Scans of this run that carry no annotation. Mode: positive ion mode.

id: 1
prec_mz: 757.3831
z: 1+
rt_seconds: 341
msms:
  95.0795: 35
  98.1340: 35
  107.0852: 36
  151.0755: 40
  184.0737: 100
  192.9953: 50
  231.1015: 37
  301.0109: 36
  305.9294: 35
  306.0718: 37
  670.4529: 41
  682.9392: 36
  689.3989: 35
  728.3045: 40

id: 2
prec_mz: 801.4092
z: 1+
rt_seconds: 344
msms:
  184.0726: 1
  801.4053: 100

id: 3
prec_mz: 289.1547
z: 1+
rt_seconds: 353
msms:
  97.0643: 19
  108.0439: 12
  122.0596: 34
  138.0909: 55
  140.1065: 26
  150.0545: 100
  152.0702: 13
  164.0701: 41
  229.1197: 5
  230.1169: 16
  244.1325: 15
  261.1608: 5
  272.1274: 34
  289.1572: 62

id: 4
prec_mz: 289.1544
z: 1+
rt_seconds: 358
msms:
  97.0644: 20
  108.0439: 12
  122.0597: 32
  138.0910: 75
  138.1273: 14
  140.1066: 30
  150.0546: 100
  152.0702: 15
  160.0753: 6
  164.0703: 47
  230.1170: 20
  244.1323: 13
  261.1587: 6
  272.1275: 42

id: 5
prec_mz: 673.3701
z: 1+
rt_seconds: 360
msms:
  156.1003: 3
  176.1065: 36
  177.1129: 2
  206.1177: 5
  234.1117: 5
  585.3514: 34
  673.3684: 100

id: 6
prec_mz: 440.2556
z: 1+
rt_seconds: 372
msms:
  408.2289: 100

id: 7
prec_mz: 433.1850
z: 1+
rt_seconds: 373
msms:
  77.9772: 1
  121.8785: 1
  130.9540: 1
  227.1052: 1
  265.8941: 1
  266.1321: 1
  268.0737: 1
  281.0898: 3
  325.0397: 1
  341.1415: 1
  354.1201: 2
  389.1575: 4
  401.1643: 4
  433.1887: 100

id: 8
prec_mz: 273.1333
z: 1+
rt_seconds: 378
msms:
  171.1171: 3
  185.0956: 3
  212.2003: 25
  213.0542: 3
  213.0895: 7
  213.1265: 6
  227.1072: 3
  227.1434: 4
  231.1017: 3
  241.0870: 4
  245.1321: 3
  253.0651: 3
  255.1048: 3
  273.1305: 100

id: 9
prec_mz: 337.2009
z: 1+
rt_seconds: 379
msms:
  97.0280: 13
  129.0542: 7
  151.0750: 20
  189.1270: 5
  191.1427: 4
  207.1375: 9
  209.1530: 3
  235.1324: 85
  236.1358: 7
  249.1103: 3
  305.1746: 13
  319.1919: 5
  337.2025: 100

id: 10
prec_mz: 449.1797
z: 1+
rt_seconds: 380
msms:
  67.9345: 1
  71.0134: 1
  75.0073: 1
  89.8780: 1
  120.9754: 1
  264.0515: 1
  387.1741: 2
  389.1170: 1
  405.1473: 1
  405.1858: 3
  417.1111: 1
  417.1537: 3
  431.1665: 2
  449.1741: 100

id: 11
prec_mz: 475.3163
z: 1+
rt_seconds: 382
msms:
  110.0958: 1
  276.1941: 5
  309.2140: 2
  361.2454: 3
  457.3008: 4
  458.2951: 1
  475.3111: 100

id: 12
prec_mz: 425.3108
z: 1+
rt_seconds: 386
msms:
  289.1974: 100

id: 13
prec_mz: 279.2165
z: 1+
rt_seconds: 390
msms:
  201.0907: 32
  205.0843: 34
  219.0996: 92
  223.1114: 33
  233.1312: 30
  233.1533: 29
  234.1835: 30
  237.1283: 58
  247.0924: 48
  247.1321: 38
  251.0692: 34
  251.1065: 100
  251.1439: 73
  255.0224: 34

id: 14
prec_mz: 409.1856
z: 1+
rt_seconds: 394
msms:
  271.1316: 10
  299.1275: 12
  303.1221: 11
  303.1547: 15
  313.1427: 11
  317.1376: 13
  331.1512: 16
  345.1674: 16
  349.1322: 10
  365.1540: 11
  377.1169: 10
  377.1572: 12
  391.1756: 13
  409.1881: 100

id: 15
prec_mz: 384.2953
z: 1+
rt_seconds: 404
msms:
  383.0815: 7
  383.9979: 100
  384.0770: 37
  384.1323: 14
  384.1846: 25
  384.2158: 9
  384.2504: 34
  384.2877: 27

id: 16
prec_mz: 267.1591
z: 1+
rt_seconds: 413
msms:
  97.0643: 10
  129.0907: 7
  139.0749: 4
  151.1112: 3
  189.1270: 5
  193.1219: 21
  207.1012: 7
  207.1374: 70
  217.1217: 24
  235.0967: 5
  235.1323: 100
  239.1067: 4
  239.1429: 5
  267.1559: 54

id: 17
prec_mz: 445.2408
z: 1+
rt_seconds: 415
msms:
  208.2062: 3
  292.2629: 4
  307.1313: 2
  353.1389: 2
  357.1694: 2
  367.1528: 3
  367.1896: 2
  385.1638: 3
  401.1922: 3
  413.1610: 3
  413.1990: 2
  427.1712: 3
  427.2167: 3
  445.2351: 100

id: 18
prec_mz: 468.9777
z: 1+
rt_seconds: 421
msms:
  169.0128: 5
  174.0671: 12
  175.0748: 5
  186.0155: 2
  300.9714: 1
  324.0618: 1
  326.9501: 1
  342.0720: 1
  468.9766: 100

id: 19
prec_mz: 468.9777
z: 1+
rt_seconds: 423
msms:
  169.0127: 6
  170.0161: 1
  174.0671: 12
  175.0748: 5
  176.0784: 1
  186.0154: 2
  300.9713: 1
  324.0627: 1
  326.9509: 1
  342.0721: 1
  468.9766: 100

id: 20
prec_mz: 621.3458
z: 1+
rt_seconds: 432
msms:
  81.0544: 2
  107.0855: 2
  133.1013: 3
  150.1379: 2
  151.0761: 3
  159.1168: 2
  161.0955: 2
  166.1225: 4
  172.0982: 3
  184.0736: 3
  364.2364: 2
  374.0398: 2
  589.2230: 2
  621.3428: 100

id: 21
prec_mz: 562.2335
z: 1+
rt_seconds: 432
msms:
  79.9180: 5
  122.0958: 44
  196.1324: 100
  216.1162: 5
  224.9746: 5
  280.1888: 15
  334.2358: 8
  336.3233: 10
  354.3330: 8
  457.2336: 5
  488.1894: 5
  512.3281: 8
  530.3510: 22
  543.3675: 9

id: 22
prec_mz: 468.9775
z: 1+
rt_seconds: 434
msms:
  169.0125: 6
  174.0669: 12
  175.0748: 5
  186.0152: 2
  300.9693: 1
  324.0632: 1
  326.9504: 1
  342.0721: 1
  468.9762: 100

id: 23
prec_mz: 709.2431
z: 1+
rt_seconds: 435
msms:
  184.0719: 1
  491.1196: 2
  492.1277: 2
  548.1004: 3
  549.1659: 14
  550.1714: 10
  551.1686: 2
  636.1995: 3
  637.2128: 4
  678.2120: 2
  709.2386: 100

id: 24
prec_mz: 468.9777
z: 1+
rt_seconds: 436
msms:
  169.0127: 5
  174.0670: 11
  175.0747: 5
  186.0153: 2
  300.9713: 1
  324.0620: 1
  326.9506: 1
  342.0719: 1
  468.9764: 100

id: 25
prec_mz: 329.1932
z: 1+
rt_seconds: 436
msms:
  227.1056: 4
  241.1213: 4
  251.1432: 3
  255.1001: 4
  255.1379: 6
  269.1158: 9
  269.1528: 10
  283.1317: 3
  283.1673: 7
  297.1126: 3
  297.1471: 6
  311.1260: 4
  311.1621: 6
  329.1957: 100

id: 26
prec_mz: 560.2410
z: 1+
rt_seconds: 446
msms:
  184.0723: 1
  224.1646: 1
  294.2213: 3
  338.1847: 3
  340.1845: 2
  420.2527: 3
  430.2115: 3
  436.2485: 3
  456.2281: 9
  472.2231: 14
  500.2204: 5
  524.2624: 13
  528.1879: 1
  560.2386: 100

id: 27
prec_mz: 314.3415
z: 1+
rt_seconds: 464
msms:
  296.1987: 1
  314.3402: 100

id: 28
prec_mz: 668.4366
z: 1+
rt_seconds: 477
msms:
  156.0986: 3
  238.1790: 5
  294.2030: 4
  312.2147: 4
  444.3430: 6
  500.3689: 11
  518.3808: 35
  536.3921: 89
  537.3933: 5
  668.4340: 100

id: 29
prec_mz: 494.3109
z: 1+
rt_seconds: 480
msms:
  84.0436: 3
  116.0701: 18
  142.0860: 4
  156.1015: 8
  212.2365: 19
  236.1634: 5
  248.1634: 17
  315.1933: 4
  347.2216: 4
  444.2719: 5
  462.2810: 5
  476.2983: 100
  479.9919: 3
  494.3123: 87

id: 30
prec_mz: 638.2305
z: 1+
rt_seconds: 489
msms:
  104.1064: 41
  184.0725: 100
  227.0863: 5
  311.8484: 7
  331.1234: 6
  526.2905: 5
  540.3027: 10

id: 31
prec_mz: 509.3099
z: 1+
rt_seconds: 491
msms:
  95.0851: 62
  107.0851: 100
  109.1008: 69
  119.0850: 68
  121.1008: 71
  133.1004: 74
  137.0956: 72
  161.0957: 76
  163.0748: 69
  177.0908: 65
  187.1114: 71
  189.1273: 72
  307.1505: 65
  491.2281: 77

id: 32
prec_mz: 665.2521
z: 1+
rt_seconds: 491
msms:
  64.0296: 1
  75.9844: 1
  258.0708: 1
  263.1135: 1
  377.4557: 1
  465.9130: 1
  505.1781: 11
  506.1739: 2
  538.3333: 7
  552.3260: 2
  559.0468: 1
  579.6705: 1
  634.2241: 2
  665.2493: 100

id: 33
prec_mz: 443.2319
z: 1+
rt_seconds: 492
msms:
  340.3189: 1
  343.2285: 1
  355.2271: 1
  365.2113: 1
  425.3030: 1
  431.9971: 1
  443.2341: 100

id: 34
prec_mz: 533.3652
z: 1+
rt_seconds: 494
msms:
  80.0253: 40
  91.9602: 40
  137.1000: 63
  194.2181: 45
  214.2014: 43
  231.1705: 39
  235.2145: 45
  269.3061: 38
  294.9416: 44
  323.2789: 42
  411.1684: 78
  429.1814: 87
  527.9950: 100

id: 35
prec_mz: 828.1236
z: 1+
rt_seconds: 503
msms:
  184.0728: 4
  346.1852: 8
  373.2091: 4
  386.2148: 4
  466.2784: 11
  536.3198: 100
  538.3351: 36
  572.2982: 5
  664.2310: 5

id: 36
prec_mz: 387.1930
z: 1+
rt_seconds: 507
msms:
  83.0487: 4
  175.0150: 16
  231.0775: 8
  275.0670: 11
  331.1295: 100

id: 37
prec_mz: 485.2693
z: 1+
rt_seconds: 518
msms:
  137.9767: 49
  285.2423: 100
  478.7389: 38

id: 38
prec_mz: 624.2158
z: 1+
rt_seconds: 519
msms:
  65.0470: 7
  133.1002: 11
  184.0726: 100
  228.2693: 21
  263.2363: 10
  264.9983: 7
  327.2066: 6
  337.2745: 28
  411.2799: 10
  431.8257: 9
  526.3264: 14
  544.3780: 12
  569.8261: 11
  588.3453: 7

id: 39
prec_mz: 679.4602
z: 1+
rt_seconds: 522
msms:
  679.4576: 100
  679.6017: 3

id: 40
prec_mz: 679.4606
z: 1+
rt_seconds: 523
msms:
  679.4584: 100

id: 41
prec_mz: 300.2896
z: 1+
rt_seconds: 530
msms:
  104.0701: 4
  300.2888: 100

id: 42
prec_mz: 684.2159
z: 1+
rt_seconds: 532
msms:
  132.1014: 3
  333.1760: 5
  346.1842: 5
  386.2150: 4
  426.2457: 3
  520.3248: 100
  521.3289: 11
  522.3406: 33
  556.3024: 5

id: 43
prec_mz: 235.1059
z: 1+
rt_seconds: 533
msms:
  111.0532: 22
  151.0386: 55
  152.0419: 3
  235.1056: 100

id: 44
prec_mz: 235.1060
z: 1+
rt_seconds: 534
msms:
  111.0532: 18
  151.0386: 48
  152.0419: 2
  235.1057: 100

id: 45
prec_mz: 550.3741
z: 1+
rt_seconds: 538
msms:
  131.0808: 1
  550.3721: 100

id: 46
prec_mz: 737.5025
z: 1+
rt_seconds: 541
msms:
  737.5005: 100

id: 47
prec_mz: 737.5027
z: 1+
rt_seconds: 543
msms:
  737.5002: 100
  737.6623: 3

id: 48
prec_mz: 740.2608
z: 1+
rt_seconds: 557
msms:
  132.1015: 7
  184.0732: 4
  190.1070: 3
  192.1226: 3
  400.2314: 5
  440.2632: 5
  480.2940: 4
  574.3720: 100
  575.3752: 22
  576.3832: 56
  577.3901: 9
  578.3930: 8
  612.3489: 6
  740.2518: 4

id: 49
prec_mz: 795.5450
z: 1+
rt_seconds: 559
msms:
  795.5422: 100
  795.6698: 4
  795.7242: 4

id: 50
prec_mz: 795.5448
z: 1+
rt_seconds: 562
msms:
  795.5413: 100
  795.7237: 3

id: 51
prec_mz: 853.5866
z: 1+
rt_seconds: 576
msms:
  622.3007: 1
  853.5822: 100

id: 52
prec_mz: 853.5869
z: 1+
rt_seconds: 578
msms:
  52.9056: 1
  98.1182: 1
  104.1069: 1
  132.1021: 1
  178.1085: 1
  184.0730: 4
  205.9709: 1
  259.2773: 1
  616.3382: 1
  730.1307: 1
  822.2843: 1
  853.5825: 100

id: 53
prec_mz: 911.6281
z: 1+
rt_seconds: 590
msms:
  54.0740: 1
  58.9812: 1
  68.9025: 1
  152.0201: 1
  163.8201: 1
  225.2114: 1
  274.8344: 1
  297.8428: 1
  316.1018: 1
  353.8117: 1
  429.2477: 1
  911.6238: 100

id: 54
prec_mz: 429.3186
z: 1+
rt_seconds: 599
msms:
  429.2775: 26
  429.3221: 100

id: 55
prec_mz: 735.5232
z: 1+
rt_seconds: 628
msms:
  735.5206: 100
  735.6838: 3

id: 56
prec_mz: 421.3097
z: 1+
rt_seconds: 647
msms:
  83.0835: 22
  173.0956: 13
  199.1112: 24
  213.1266: 8
  225.1260: 6
  227.1420: 8
  237.1267: 22
  263.1423: 10
  265.1581: 24
  281.1528: 41
  319.2053: 8
  351.1170: 7
  403.2982: 37
  421.3119: 100

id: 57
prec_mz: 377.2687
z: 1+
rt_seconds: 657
msms:
  376.0837: 14
  377.0363: 4
  377.0891: 100
  377.1712: 13
  377.2833: 3

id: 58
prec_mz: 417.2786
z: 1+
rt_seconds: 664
msms:
  389.1735: 35
  401.1749: 41
  402.1802: 60
  403.1902: 100

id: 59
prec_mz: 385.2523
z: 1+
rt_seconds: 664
msms:
  384.1353: 16
  385.1429: 100

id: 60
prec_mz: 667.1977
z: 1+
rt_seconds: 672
msms:
  50.9898: 3
  145.1026: 3
  208.9606: 4
  267.1733: 3
  311.2905: 3
  339.6942: 3
  497.2769: 3
  520.1297: 100
  547.2836: 5
  607.1653: 5
  608.1761: 6
  635.1555: 5
  667.1948: 24

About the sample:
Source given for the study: environmental samples
Instrument: LTQ Orbitrap Elite
Run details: material: seawater or river water, PPL solid-phase extract
Study: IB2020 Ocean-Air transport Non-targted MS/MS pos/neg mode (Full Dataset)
